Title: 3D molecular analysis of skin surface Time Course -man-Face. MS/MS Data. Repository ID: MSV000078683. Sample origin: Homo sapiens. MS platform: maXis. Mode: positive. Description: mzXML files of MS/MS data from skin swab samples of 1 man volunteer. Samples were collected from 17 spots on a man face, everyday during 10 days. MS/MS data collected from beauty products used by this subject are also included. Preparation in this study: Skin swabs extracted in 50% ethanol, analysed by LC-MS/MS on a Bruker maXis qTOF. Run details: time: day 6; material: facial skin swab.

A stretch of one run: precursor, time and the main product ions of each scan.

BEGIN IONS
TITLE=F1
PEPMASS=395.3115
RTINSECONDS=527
395.3103 999
273.1023 425
331.2666 408
393.3425 341
393.2191 333
378.3851 316
108.9307 308
393.2991 308
237.2243 250
393.2596 241
END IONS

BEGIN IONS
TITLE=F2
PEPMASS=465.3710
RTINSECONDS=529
465.3690 999
463.3439 117
331.3280 67
430.8963 65
462.3578 65
381.4301 63
423.3198 63
167.8093 60
375.9150 59
396.9227 59
END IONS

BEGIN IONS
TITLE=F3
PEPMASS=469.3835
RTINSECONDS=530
469.3866 999
466.8231 75
122.9925 65
197.0803 62
399.2572 62
175.8943 58
353.1516 57
377.0267 57
466.3618 54
254.2375 47
END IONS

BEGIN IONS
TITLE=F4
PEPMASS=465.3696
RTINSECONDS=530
465.3708 999
463.2864 335
313.0878 230
337.7893 230
463.5049 200
270.0613 195
430.0947 185
163.1114 180
263.1557 170
363.9371 155
END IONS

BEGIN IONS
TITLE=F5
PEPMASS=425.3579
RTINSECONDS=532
425.3596 999
422.3274 102
325.3232 95
357.2779 89
325.9374 86
423.3261 86
422.3586 81
423.2351 67
279.0311 65
175.1402 63
END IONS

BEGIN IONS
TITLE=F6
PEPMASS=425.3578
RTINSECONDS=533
425.3598 999
243.0561 111
357.2777 111
423.2984 99
422.3206 94
423.3139 92
388.2544 90
377.0112 85
423.3765 85
85.0670 82
END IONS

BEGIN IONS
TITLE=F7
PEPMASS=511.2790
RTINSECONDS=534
142.9388 999
511.2813 277
81.0495 184
319.2560 116
135.0432 109
161.1245 106
203.1814 104
242.9194 98
310.9080 98
508.3506 98
END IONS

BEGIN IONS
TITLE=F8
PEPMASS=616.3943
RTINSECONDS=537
582.4007 999
582.9054 372
583.4003 194
582.0632 83
583.9068 80
210.9272 72
613.3673 72
155.0861 71
613.6289 69
164.9237 68
END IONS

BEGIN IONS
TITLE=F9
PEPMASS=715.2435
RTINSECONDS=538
164.9212 999
647.2573 802
300.8978 657
232.9042 545
648.2717 467
696.9015 460
713.5184 388
712.4821 381
127.9235 375
142.9351 368
END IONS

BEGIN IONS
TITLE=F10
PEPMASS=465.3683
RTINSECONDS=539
465.3698 999
463.3536 296
339.1773 82
287.9549 69
370.2139 68
253.7270 65
179.0655 64
433.3620 64
400.0135 59
462.9569 48
END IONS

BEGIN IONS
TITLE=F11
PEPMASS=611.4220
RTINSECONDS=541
611.4210 999
608.7567 244
609.3965 229
608.8984 183
609.5083 153
532.0163 138
576.6028 138
609.7606 133
226.9611 126
404.9329 126
END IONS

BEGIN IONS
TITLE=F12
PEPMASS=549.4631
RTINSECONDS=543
511.2840 999
142.9384 665
549.4682 609
512.2895 236
547.3162 188
532.5532 171
140.1538 152
121.1214 149
516.6940 143
546.4562 140
END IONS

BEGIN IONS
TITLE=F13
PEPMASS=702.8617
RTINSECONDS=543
430.9155 999
158.9660 525
226.9482 374
498.8998 362
566.8773 290
684.9374 184
685.1302 175
362.9204 142
698.6526 142
699.5946 136
END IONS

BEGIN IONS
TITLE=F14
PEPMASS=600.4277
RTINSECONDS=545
243.1721 999
214.1564 904
272.1969 591
598.4065 435
476.3273 428
430.9125 340
362.9288 326
475.3114 326
545.3517 326
430.9455 306
END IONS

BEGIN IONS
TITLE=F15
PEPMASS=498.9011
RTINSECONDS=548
226.9500 999
362.9291 309
294.9422 221
227.9568 193
207.2326 182
363.9405 159
158.9615 156
495.4005 148
187.0299 145
430.9166 139
END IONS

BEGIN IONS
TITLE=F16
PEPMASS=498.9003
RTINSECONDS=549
226.9511 999
362.9255 378
158.9651 199
294.9376 185
430.9185 134
363.9410 129
84.9240 122
318.6875 110
228.9626 108
497.3834 106
END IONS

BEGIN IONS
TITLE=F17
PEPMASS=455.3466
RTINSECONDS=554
360.3282 999
453.5234 968
389.3343 874
415.2548 828
362.9322 765
242.0181 734
294.7973 718
104.9584 687
213.8405 640
413.2605 624
END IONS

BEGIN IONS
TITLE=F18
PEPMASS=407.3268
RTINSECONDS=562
407.3260 999
405.3565 256
135.0015 205
180.1829 178
232.9332 161
159.9694 151
274.0034 151
309.0786 138
298.2305 135
405.3305 104
END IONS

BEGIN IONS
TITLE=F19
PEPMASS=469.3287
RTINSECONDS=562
469.3307 999
466.3744 470
467.5582 326
425.9026 319
428.2552 311
467.3646 304
466.5259 297
281.2626 290
325.1827 290
134.9969 253
END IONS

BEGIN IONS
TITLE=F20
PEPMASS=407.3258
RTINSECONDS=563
407.3296 999
226.9520 270
184.8807 150
227.1978 130
404.3919 130
270.9752 124
405.1905 117
215.8649 104
312.2081 104
402.1896 101
END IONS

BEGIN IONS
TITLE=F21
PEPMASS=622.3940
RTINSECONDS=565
622.3916 999
619.8983 354
619.4055 325
600.3843 310
486.2032 301
343.0844 276
488.8795 276
111.0806 262
312.3169 257
323.3515 247
END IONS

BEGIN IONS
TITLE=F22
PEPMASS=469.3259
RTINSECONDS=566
469.3300 999
466.3783 129
220.1819 83
420.7231 71
230.1171 67
466.5376 65
215.8122 61
467.8214 61
466.3181 60
268.9537 58
END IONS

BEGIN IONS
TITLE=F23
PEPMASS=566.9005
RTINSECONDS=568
362.9286 999
430.9176 754
226.9535 683
363.9266 594
158.9592 325
563.4818 278
122.0980 240
564.6733 240
289.2124 231
295.0907 226
END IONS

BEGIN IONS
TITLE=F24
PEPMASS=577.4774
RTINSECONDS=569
577.4807 999
410.0619 259
283.2686 242
575.4951 230
155.0312 196
372.1953 191
362.9384 187
218.9898 183
237.8614 183
227.2062 174
END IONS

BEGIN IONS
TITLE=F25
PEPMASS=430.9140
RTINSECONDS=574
226.9523 999
428.3112 190
90.9745 139
158.9670 139
316.9351 139
222.0882 121
429.3016 119
123.1185 109
428.7301 106
360.8308 104
END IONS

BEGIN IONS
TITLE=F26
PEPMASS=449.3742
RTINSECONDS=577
449.3766 999
447.3388 180
411.4211 157
311.9681 154
261.0198 141
378.8907 134
259.0289 115
361.0298 108
368.8239 108
317.2031 105
END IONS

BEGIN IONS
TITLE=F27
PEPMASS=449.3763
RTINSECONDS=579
449.3734 999
102.8847 185
242.9282 141
180.9881 135
447.3062 135
226.9476 129
447.3568 122
136.0559 116
260.0203 116
368.8133 113
END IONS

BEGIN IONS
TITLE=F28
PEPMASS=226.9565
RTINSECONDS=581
158.9669 999
90.9745 272
187.0848 245
199.0834 224
102.9252 211
159.9688 163
225.2015 102
188.1207 68
END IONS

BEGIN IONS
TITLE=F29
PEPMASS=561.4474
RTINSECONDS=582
561.4490 999
281.2940 434
282.2916 335
559.5107 313
381.2894 307
273.1147 263
157.1076 225
558.3345 220
205.0809 214
276.9369 214
END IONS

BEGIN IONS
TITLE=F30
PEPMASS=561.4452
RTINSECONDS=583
561.4433 999
559.3734 384
559.4988 320
421.1547 285
280.1650 251
283.2818 221
158.9638 217
282.2728 207
208.9837 187
254.2336 177
END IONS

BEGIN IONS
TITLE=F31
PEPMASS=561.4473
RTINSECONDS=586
561.4475 999
559.4412 759
282.2662 491
281.2914 404
559.4926 289
255.2347 262
558.5264 262
513.1974 229
553.1170 229
558.4880 229
END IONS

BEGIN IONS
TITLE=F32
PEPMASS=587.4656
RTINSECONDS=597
587.4596 999
476.7950 378
585.5506 372
565.0171 350
578.2887 299
381.2809 254
434.8906 248
449.1886 248
585.5078 248
585.0616 231
END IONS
